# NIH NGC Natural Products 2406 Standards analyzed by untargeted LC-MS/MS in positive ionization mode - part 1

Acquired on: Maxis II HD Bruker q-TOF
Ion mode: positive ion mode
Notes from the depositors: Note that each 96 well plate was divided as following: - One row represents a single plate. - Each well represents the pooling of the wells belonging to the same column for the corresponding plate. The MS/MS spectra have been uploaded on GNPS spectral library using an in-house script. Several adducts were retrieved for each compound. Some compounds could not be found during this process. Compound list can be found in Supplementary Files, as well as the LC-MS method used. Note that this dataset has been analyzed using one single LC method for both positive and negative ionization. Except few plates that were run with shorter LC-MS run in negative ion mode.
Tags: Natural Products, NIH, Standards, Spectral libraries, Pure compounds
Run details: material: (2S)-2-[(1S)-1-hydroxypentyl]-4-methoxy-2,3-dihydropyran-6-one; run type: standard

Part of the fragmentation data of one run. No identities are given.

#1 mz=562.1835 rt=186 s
Peak m/z;I
231.0472;5
232.0532;11
245.0603;9
302.1331;29
303.1352;5
474.1722;100
475.1757;22
476.1696;10
520.1738;8
562.1885;49

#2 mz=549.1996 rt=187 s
Peak m/z;I
232.0566;9
245.0631;8
302.1322;55
303.1361;11
304.1330;10
461.1882;100
462.1913;19
463.1821;10
507.1903;8
549.2052;41

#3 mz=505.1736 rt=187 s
Peak m/z;I
244.0573;7
272.0831;11
286.1021;6
371.1505;5
417.1614;100
418.1659;21
419.1607;5
420.1499;7
463.1678;9
505.1779;25

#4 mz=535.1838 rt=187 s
Peak m/z;I
244.0593;15
302.1302;15
308.0842;25
350.0875;21
447.1691;100
448.1877;16
484.2047;22
493.1815;14
502.2137;42
503.2133;16

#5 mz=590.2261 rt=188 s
Peak m/z;I
155.0822;7
232.0533;8
302.1334;61
303.1393;9
385.1690;34
502.2157;100
503.2182;27
504.2122;11
548.2137;8
590.2295;62

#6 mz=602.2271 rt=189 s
Peak m/z;I
154.0726;8
196.0661;7
287.1086;8
302.1292;39
303.1406;9
514.2141;100
515.2225;19
516.2153;14
560.2269;10
602.2326;57

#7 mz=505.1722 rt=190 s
Peak m/z;I
120.0817;100
132.0996;14
142.0875;33
163.1140;17
191.1084;30
209.1171;85
210.1293;14
279.1790;30
417.1661;30
418.1695;20

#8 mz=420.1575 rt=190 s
Peak m/z;I
247.0409;48
259.0530;12
260.0508;10
342.1737;16
348.1044;12
377.1432;77
378.1480;22
384.1841;34
402.1494;17
420.1614;100

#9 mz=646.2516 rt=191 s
Peak m/z;I
70.0656;18
139.0861;10
140.0706;21
246.0338;12
302.1326;13
342.1271;19
558.2427;100
559.2434;24
560.2385;13
646.2605;83

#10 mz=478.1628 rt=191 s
Peak m/z;I
202.0892;12
244.0972;26
318.1374;15
344.1873;10
360.1468;18
390.1499;100
391.1526;11
446.2215;68
447.2277;17
478.1676;34

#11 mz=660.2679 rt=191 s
Peak m/z;I
142.0886;15
232.0553;11
243.1292;20
271.1265;22
302.1292;16
572.2121;28
572.2545;73
573.2458;33
574.2565;25
660.2773;100

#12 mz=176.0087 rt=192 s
Peak m/z;I
76.9982;5
77.9953;8
86.0039;30
86.9937;16
95.0104;100
104.0179;23
107.0019;6
107.9912;9
116.0065;20
146.0056;10
